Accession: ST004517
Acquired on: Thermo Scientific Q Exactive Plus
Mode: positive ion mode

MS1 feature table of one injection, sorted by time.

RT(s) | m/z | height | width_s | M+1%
810 | 586.416 | 1.2e6 | 5 | -
810 | 349.258 | 1.0e6 | 3 | -
810 | 414.227 | 8.7e5 | 4 | -
810 | 521.366 | 7.1e5 | 6 | 61
810 | 804.566 | 6.8e5 | 11 | 47
810 | 642.406 | 6.1e5 | 5 | 35
811 | 498.363 | 3.3e6 | 5 | 24
811 | 415.266 | 1.5e6 | 3 | 23
811 | 572.165 | 1.1e6 | 3 | -
811 | 312.253 | 9.8e5 | 5 | 16
811 | 665.444 | 8.3e5 | 2 | -
811 | 643.463 | 7.5e5 | 2 | 38
811 | 459.293 | 6.7e5 | 4 | -
811 | 617.387 | 6.5e5 | 2 | 52
811 | 544.337 | 6.2e5 | 4 | 38
811 | 288.641 | 5.7e5 | 4 | -
812 | 599.436 | 1.5e6 | 3 | 38
812 | 110.522 | 1.2e6 | 20 | -
812 | 454.389 | 7.4e5 | 6 | 33
812 | 499.352 | 6.0e5 | 5 | 79
813 | 539.318 | 1.7e6 | 3 | -
813 | 621.418 | 1.4e6 | 3 | -
813 | 570.421 | 1.2e6 | 4 | 31
813 | 355.284 | 1.2e6 | 3 | -
813 | 477.340 | 9.6e5 | 6 | 46
813 | 142.026 | 6.8e5 | 28 | -
813 | 541.538 | 5.9e5 | 37 | 21
813 | 577.392 | 3.0e6 | 3 | 28
813 | 555.410 | 2.8e6 | 3 | -
813 | 675.476 | 5.8e5 | 7 | 61
814 | 614.410 | 3.5e6 | 5 | 33
814 | 478.348 | 3.0e6 | 4 | 58
814 | 526.394 | 2.2e6 | 4 | 35
814 | 317.208 | 1.0e6 | 5 | -
814 | 462.321 | 7.0e5 | 3 | -
814 | 302.269 | 6.2e5 | 5 | -
814 | 656.458 | 5.2e5 | 5 | 49
815 | 353.177 | 2.7e6 | 4 | 20
815 | 245.226 | 2.4e6 | 3 | -
815 | 394.204 | 1.6e6 | 4 | -
815 | 540.534 | 1.4e6 | 51 | -
815 | 225.185 | 1.3e6 | 3 | -
815 | 211.169 | 1.2e6 | 3 | -
815 | 193.159 | 1.2e6 | 4 | -
815 | 185.154 | 1.0e6 | 2 | -
815 | 631.450 | 1.0e6 | 5 | 81
815 | 653.462 | 9.9e5 | 5 | 75
815 | 199.169 | 9.0e5 | 5 | -
815 | 512.415 | 8.7e5 | 3 | -
815 | 97.424 | 8.4e5 | 4 | -
815 | 264.253 | 7.4e5 | 3 | -
815 | 197.153 | 6.9e5 | 3 | -
815 | 171.138 | 6.8e5 | 3 | -
815 | 111.117 | 6.6e5 | 2 | -
815 | 95.085 | 6.4e5 | 4 | -
815 | 461.362 | 6.1e5 | 5 | -
816 | 330.264 | 4.4e6 | 3 | 15
816 | 456.334 | 4.3e6 | 3 | 49
816 | 151.096 | 4.2e6 | 3 | -
816 | 468.388 | 2.3e6 | 3 | -
816 | 482.369 | 2.2e6 | 3 | 34
816 | 89.060 | 1.9e6 | 3 | -
816 | 89.058 | 1.6e6 | 4 | -
816 | 247.227 | 1.4e6 | 3 | -
816 | 85.102 | 1.1e6 | 3 | -
816 | 85.100 | 1.1e6 | 3 | -
816 | 795.542 | 9.5e5 | 5 | 40
816 | 510.370 | 8.5e5 | 27 | -
816 | 447.821 | 8.4e5 | 2 | -
816 | 387.284 | 8.0e5 | 6 | -
816 | 685.472 | 7.4e5 | 5 | -
816 | 773.561 | 7.2e5 | 5 | 67
816 | 133.086 | 6.6e5 | 3 | -
816 | 269.209 | 6.0e5 | 4 | -
816 | 107.070 | 5.9e5 | 3 | -
816 | 707.454 | 5.9e5 | 5 | -
816 | 336.310 | 5.5e5 | 3 | -
816 | 123.080 | 5.4e5 | 53 | -
816 | 283.175 | 5.3e5 | 2 | -
817 | 424.362 | 2.4e6 | 3 | -
817 | 195.122 | 1.9e6 | 3 | -
817 | 380.336 | 1.6e6 | 3 | -
817 | 239.149 | 1.5e6 | 5 | -
817 | 609.437 | 1.1e6 | 5 | 80
817 | 417.261 | 6.0e5 | 2 | -
817 | 479.372 | 5.6e5 | 5 | -
817 | 438.342 | 2.9e6 | 3 | 25
817 | 269.247 | 2.5e6 | 2 | -
817 | 425.808 | 1.7e6 | 3 | -
817 | 850.609 | 1.6e6 | 3 | -
817 | 272.258 | 1.5e6 | 2 | -
817 | 344.256 | 1.4e6 | 3 | -
817 | 587.423 | 1.4e6 | 5 | 67
817 | 501.354 | 1.2e6 | 5 | 36
817 | 436.799 | 8.4e5 | 3 | -
817 | 443.351 | 7.9e5 | 5 | -
817 | 443.298 | 6.2e5 | 4 | -
818 | 412.308 | 4.2e6 | 2 | 46
818 | 403.795 | 1.6e6 | 5 | 39
818 | 353.268 | 1.1e6 | 3 | -
819 | 806.582 | 3.8e6 | 4 | 44
819 | 488.358 | 1.8e6 | 3 | -
819 | 394.316 | 9.2e5 | 4 | -
819 | 414.786 | 7.3e5 | 3 | 58
819 | 468.308 | 5.9e5 | 3 | -
819 | 449.287 | 5.8e5 | 3 | -
820 | 361.235 | 4.4e6 | 3 | 21
820 | 444.332 | 4.4e6 | 3 | 29
820 | 405.261 | 2.5e6 | 3 | 21
820 | 383.279 | 1.5e6 | 3 | -
820 | 227.128 | 1.5e6 | 3 | -
820 | 565.410 | 1.2e6 | 7 | 65
820 | 219.174 | 6.3e5 | 5 | -
820 | 121.065 | 5.8e5 | 3 | -
820 | 767.512 | 5.6e5 | 3 | -
820 | 384.311 | 5.4e5 | 3 | -
820 | 628.426 | 2.0e6 | 6 | 33
820 | 543.397 | 1.2e6 | 6 | 51
820 | 835.184 | 6.5e5 | 3 | -
820 | 830.228 | 5.9e5 | 3 | -
822 | 723.486 | 1.1e6 | 3 | 38
822 | 270.243 | 7.7e5 | 3 | -
822 | 644.458 | 5.7e5 | 4 | 38
823 | 679.460 | 1.9e6 | 4 | 37
823 | 716.515 | 1.6e6 | 8 | 36
823 | 521.384 | 1.5e6 | 6 | 55
823 | 657.478 | 1.5e6 | 4 | 45
823 | 499.372 | 1.4e6 | 6 | 56
823 | 600.432 | 1.0e6 | 4 | 27
823 | 700.484 | 8.8e5 | 5 | -
824 | 556.405 | 1.2e6 | 6 | 27
824 | 279.232 | 9.0e5 | 4 | -
824 | 788.572 | 8.6e5 | 7 | 50
824 | 635.434 | 3.2e6 | 4 | 35
824 | 613.452 | 2.6e6 | 4 | 38
824 | 99.014 | 6.5e5 | 6 | -
825 | 477.358 | 1.4e6 | 7 | 58
825 | 500.360 | 8.2e5 | 3 | 50
825 | 550.387 | 6.1e5 | 6 | 55
825 | 572.400 | 6.1e5 | 6 | 65
826 | 599.409 | 9.2e5 | 3 | -
826 | 312.176 | 5.2e5 | 3 | -
827 | 279.159 | 3.4e6 | 3 | 16
827 | 617.419 | 2.2e6 | 3 | 45
827 | 149.023 | 2.1e6 | 3 | -
827 | 478.347 | 1.7e6 | 3 | 55
827 | 456.380 | 1.3e6 | 3 | -
827 | 269.248 | 9.3e5 | 3 | -
827 | 528.374 | 8.2e5 | 5 | 53
827 | 301.141 | 6.9e5 | 3 | -
827 | 639.401 | 5.4e5 | 4 | -
828 | 456.335 | 4.0e6 | 3 | 49
828 | 214.216 | 3.4e6 | 3 | -
828 | 570.457 | 8.2e5 | 3 | -
828 | 506.361 | 7.4e5 | 5 | 54
828 | 862.609 | 6.6e5 | 10 | 52
828 | 746.526 | 5.7e5 | 4 | -
828 | 786.202 | 3.4e6 | 3 | 49
828 | 672.452 | 2.5e6 | 5 | 31
828 | 672.488 | 2.2e6 | 3 | 32
828 | 791.158 | 1.4e6 | 3 | -
828 | 228.232 | 7.2e5 | 3 | -
829 | 434.322 | 3.6e6 | 3 | 47
829 | 425.808 | 6.4e5 | 3 | -
830 | 806.582 | 3.4e6 | 3 | 40
830 | 297.242 | 2.5e6 | 5 | 21
830 | 336.274 | 2.1e6 | 3 | -
830 | 341.230 | 2.1e6 | 4 | -
830 | 526.431 | 2.0e6 | 3 | -
830 | 403.795 | 8.4e5 | 2 | -
830 | 319.224 | 7.3e5 | 5 | -
830 | 484.348 | 6.5e5 | 5 | -
830 | 455.847 | 5.5e5 | 3 | -
830 | 688.483 | 5.5e5 | 7 | -
831 | 385.256 | 3.7e6 | 3 | 19
831 | 600.432 | 1.4e6 | 4 | -
831 | 363.274 | 8.7e5 | 2 | -
831 | 644.457 | 8.5e5 | 5 | -
831 | 290.269 | 7.5e5 | 3 | -
831 | 682.484 | 7.3e5 | 6 | 81
831 | 129.988 | 6.0e5 | 6 | -
832 | 468.353 | 4.4e6 | 4 | 22
832 | 482.405 | 3.8e6 | 3 | 33
832 | 512.379 | 3.1e6 | 5 | 30
832 | 556.405 | 2.5e6 | 5 | 26
832 | 326.197 | 2.3e6 | 2 | -
832 | 344.280 | 2.1e6 | 4 | 19
832 | 146.980 | 1.8e6 | 150 | -
832 | 89.059 | 1.4e6 | 5 | -
832 | 475.303 | 7.3e5 | 3 | -
832 | 515.318 | 6.2e5 | 4 | -
832 | 767.511 | 6.2e5 | 5 | -
832 | 429.282 | 1.4e6 | 5 | 22
832 | 85.100 | 1.3e6 | 5 | -
832 | 89.060 | 1.1e6 | 6 | -
832 | 510.364 | 1.1e6 | 3 | -
832 | 660.470 | 1.0e6 | 6 | 85
832 | 676.426 | 8.8e5 | 3 | -
832 | 473.308 | 7.9e5 | 5 | -
832 | 416.807 | 7.2e5 | 5 | -
832 | 853.585 | 6.9e5 | 6 | -
832 | 765.497 | 6.6e5 | 5 | -
832 | 517.334 | 5.8e5 | 5 | -
832 | 551.393 | 5.4e5 | 4 | -
833 | 438.379 | 4.4e6 | 3 | 27
833 | 848.630 | 4.2e6 | 8 | 41
833 | 459.346 | 1.5e6 | 2 | -
833 | 638.457 | 9.1e5 | 6 | 71
833 | 820.599 | 8.9e5 | 5 | -
834 | 679.460 | 2.4e6 | 3 | -
834 | 529.382 | 1.7e6 | 2 | 55
834 | 424.819 | 1.4e6 | 8 | 49
834 | 632.400 | 1.3e6 | 4 | -
834 | 545.366 | 1.1e6 | 3 | -
834 | 174.128 | 7.0e5 | 124 | -
835 | 394.352 | 2.2e6 | 3 | -
835 | 298.274 | 1.6e6 | 3 | -
835 | 616.444 | 1.2e6 | 8 | 51
835 | 613.451 | 1.2e6 | 3 | -
835 | 433.332 | 8.4e5 | 4 | 40
835 | 435.810 | 6.7e5 | 5 | 69
835 | 327.250 | 3.6e6 | 4 | -
835 | 635.434 | 3.0e6 | 4 | 35
835 | 507.368 | 2.2e6 | 3 | -
835 | 686.468 | 1.8e6 | 5 | 39
835 | 588.373 | 1.4e6 | 3 | -
835 | 350.326 | 7.3e5 | 7 | -
836 | 569.426 | 2.5e6 | 3 | -
836 | 247.242 | 2.0e6 | 3 | -
836 | 349.274 | 1.8e6 | 5 | 24
836 | 501.339 | 1.6e6 | 3 | -
836 | 344.280 | 1.4e6 | 3 | -
836 | 213.185 | 1.1e6 | 3 | -
836 | 594.431 | 1.1e6 | 6 | 86
836 | 185.154 | 8.5e5 | 3 | -
836 | 153.127 | 6.3e5 | 3 | -
837 | 485.356 | 3.7e6 | 4 | 63
837 | 655.459 | 1.9e6 | 3 | 46
837 | 199.169 | 9.7e5 | 3 | -
837 | 181.159 | 7.3e5 | 3 | -
837 | 227.201 | 7.1e5 | 3 | -
837 | 171.138 | 6.9e5 | 3 | -
837 | 195.174 | 5.5e5 | 3 | -
838 | 525.399 | 4.7e6 | 3 | 23
838 | 457.313 | 3.7e6 | 3 | 23
838 | 732.546 | 3.2e6 | 7 | 37
838 | 588.213 | 3.1e6 | 2 | -
838 | 396.219 | 2.1e6 | 5 | 22
838 | 572.418 | 1.8e6 | 6 | 46
838 | 700.447 | 1.5e6 | 4 | -
838 | 758.525 | 1.2e6 | 5 | 37
838 | 600.431 | 1.2e6 | 4 | -
838 | 705.403 | 1.0e6 | 4 | -
838 | 261.242 | 9.7e5 | 3 | -
838 | 435.331 | 8.8e5 | 3 | -
838 | 563.355 | 7.2e5 | 3 | -
838 | 570.457 | 6.0e5 | 3 | -
838 | 359.315 | 5.6e5 | 3 | -
838 | 500.321 | 2.7e6 | 3 | -
838 | 526.431 | 1.6e6 | 3 | -
838 | 774.556 | 1.3e6 | 6 | 55
838 | 454.829 | 1.1e6 | 3 | -
838 | 908.650 | 1.1e6 | 2 | -
838 | 764.479 | 7.1e5 | 4 | -
838 | 568.401 | 6.9e5 | 5 | 52
838 | 623.434 | 5.8e5 | 3 | 64
839 | 482.404 | 2.9e6 | 3 | -
839 | 556.406 | 1.9e6 | 3 | -
839 | 85.100 | 1.9e6 | 5 | -
839 | 550.405 | 1.7e6 | 6 | 62
839 | 85.102 | 1.3e6 | 4 | -
839 | 391.305 | 9.5e5 | 3 | -
839 | 97.424 | 7.8e5 | 6 | -
839 | 475.303 | 7.4e5 | 2 | -
839 | 89.058 | 6.6e5 | 4 | -
839 | 601.420 | 6.1e5 | 5 | 84
839 | 423.811 | 6.0e5 | 7 | -
840 | 413.287 | 4.0e6 | 3 | 20
840 | 438.379 | 3.6e6 | 3 | 29
840 | 864.624 | 2.6e6 | 3 | 49
840 | 432.816 | 2.2e6 | 2 | -
840 | 394.352 | 1.6e6 | 3 | -
840 | 165.112 | 1.3e6 | 4 | -
840 | 443.807 | 1.2e6 | 3 | 47
840 | 846.614 | 1.1e6 | 7 | 39
840 | 720.452 | 9.2e5 | 2 | 38
840 | 122.096 | 6.2e5 | 86 | -
841 | 512.379 | 3.8e6 | 3 | -
841 | 456.295 | 1.7e6 | 5 | -
841 | 353.268 | 7.2e5 | 3 | -
841 | 579.408 | 6.5e5 | 5 | 50
842 | 647.572 | 4.4e6 | 3 | -
842 | 419.316 | 3.8e6 | 4 | 39
842 | 410.803 | 2.3e6 | 3 | 47
842 | 369.261 | 2.1e6 | 2 | -
842 | 421.794 | 1.9e6 | 3 | 42
842 | 528.392 | 1.6e6 | 6 | 56
842 | 676.426 | 1.3e6 | 3 | 44
842 | 210.121 | 9.1e5 | 2 | -
842 | 378.209 | 8.7e5 | 4 | -
842 | 402.289 | 7.2e5 | 3 | -
842 | 461.251 | 6.9e5 | 3 | -
842 | 189.608 | 6.1e5 | 3 | -
842 | 730.494 | 2.1e6 | 5 | 40
842 | 283.224 | 7.6e5 | 6 | -
842 | 702.499 | 7.3e5 | 5 | -
842 | 557.395 | 6.7e5 | 5 | 64
843 | 632.400 | 2.1e6 | 3 | 41
843 | 781.528 | 1.0e6 | 3 | -
843 | 388.790 | 8.5e5 | 3 | -
843 | 658.473 | 8.0e5 | 5 | 41
843 | 228.232 | 7.4e5 | 3 | -
843 | 380.277 | 7.0e5 | 2 | -
843 | 462.335 | 6.2e5 | 4 | -
843 | 432.324 | 5.9e5 | 7 | -
844 | 564.295 | 1.6e6 | 2 | -
844 | 506.379 | 1.5e6 | 8 | 60
844 | 535.382 | 6.8e5 | 5 | 68
844 | 429.319 | 5.7e5 | 3 | -
845 | 588.374 | 2.8e6 | 4 | 35
845 | 320.280 | 2.4e6 | 3 | -
845 | 299.258 | 2.3e6 | 3 | -
845 | 737.502 | 2.2e6 | 2 | 35
845 | 81.393 | 1.5e6 | 3 | -
845 | 614.447 | 1.3e6 | 5 | 33
845 | 605.423 | 1.2e6 | 6 | -
845 | 440.322 | 8.2e5 | 3 | -
845 | 321.240 | 8.1e5 | 3 | -
845 | 715.520 | 5.9e5 | 3 | -
845 | 81.392 | 5.5e5 | 3 | -
846 | 570.421 | 1.6e6 | 5 | -
846 | 513.369 | 7.3e5 | 6 | 53
847 | 544.348 | 4.2e6 | 3 | 34
847 | 818.583 | 3.4e6 | 6 | 42
847 | 693.476 | 3.3e6 | 3 | 34
847 | 380.301 | 2.0e6 | 6 | 20
847 | 561.397 | 1.8e6 | 6 | -
847 | 671.494 | 1.0e6 | 3 | 40
847 | 539.415 | 8.8e5 | 6 | -
847 | 549.303 | 8.3e5 | 2 | -
847 | 700.572 | 6.9e5 | 16 | 53
847 | 491.356 | 6.7e5 | 5 | 47
847 | 507.368 | 5.8e5 | 5 | 73
847 | 430.296 | 5.3e5 | 3 | -
848 | 524.371 | 1.5e6 | 6 | 31
848 | 484.366 | 1.4e6 | 7 | 55
848 | 774.556 | 8.4e5 | 3 | -
848 | 110.522 | 7.0e5 | 10 | -
849 | 182.985 | 2.9e6 | 19 | -
849 | 627.468 | 1.9e6 | 3 | 32
849 | 485.355 | 1.5e6 | 4 | 51
849 | 200.201 | 1.3e6 | 4 | -
849 | 141.959 | 9.7e5 | 20 | -
849 | 184.986 | 8.1e5 | 36 | -
849 | 100.112 | 8.0e5 | 141 | -
849 | 689.493 | 6.7e5 | 9 | -
849 | 500.322 | 4.1e6 | 3 | 34
849 | 463.343 | 2.5e6 | 4 | 47
849 | 505.277 | 2.1e6 | 5 | -
849 | 730.531 | 1.6e6 | 3 | 36
850 | 394.316 | 2.2e6 | 3 | 17
850 | 399.272 | 1.2e6 | 4 | -
850 | 312.290 | 8.2e5 | 2 | -
850 | 336.274 | 6.0e5 | 5 | -
851 | 583.442 | 3.0e6 | 4 | 38
851 | 441.330 | 2.9e6 | 4 | 50
851 | 482.369 | 2.5e6 | 6 | 24
851 | 554.426 | 2.4e6 | 5 | 36
851 | 744.510 | 1.2e6 | 6 | 41
851 | 614.447 | 1.1e6 | 5 | -
851 | 443.298 | 1.0e6 | 5 | -
851 | 492.363 | 8.8e5 | 6 | -
851 | 667.479 | 7.0e5 | 8 | 95
851 | 621.397 | 6.0e5 | 5 | -
851 | 864.625 | 5.5e5 | 3 | -
852 | 686.505 | 3.6e6 | 3 | 36
852 | 445.367 | 2.8e6 | 4 | 26
852 | 438.343 | 2.6e6 | 4 | 24
852 | 906.672 | 1.7e6 | 9 | 55
852 | 820.598 | 1.5e6 | 4 | 51
852 | 427.357 | 9.3e5 | 5 | -
852 | 165.091 | 7.9e5 | 3 | -
852 | 816.566 | 7.5e5 | 6 | 58
853 | 570.421 | 2.1e6 | 5 | 28
853 | 584.473 | 1.5e6 | 3 | -
853 | 645.466 | 9.2e5 | 7 | 83
853 | 577.371 | 9.2e5 | 3 | -
853 | 419.317 | 8.1e5 | 3 | -
853 | 97.424 | 6.3e5 | 6 | -
853 | 776.572 | 2.7e6 | 4 | 57
853 | 461.251 | 1.3e6 | 3 | -
853 | 455.334 | 1.1e6 | 4 | -
853 | 511.404 | 1.1e6 | 4 | -
853 | 128.143 | 7.2e5 | 62 | -
853 | 138.995 | 6.9e5 | 13 | -
853 | 445.327 | 6.6e5 | 7 | 55
853 | 129.988 | 5.5e5 | 13 | -
854 | 540.446 | 2.5e6 | 3 | 32
854 | 453.840 | 2.0e6 | 9 | 50
854 | 470.351 | 1.7e6 | 5 | 41
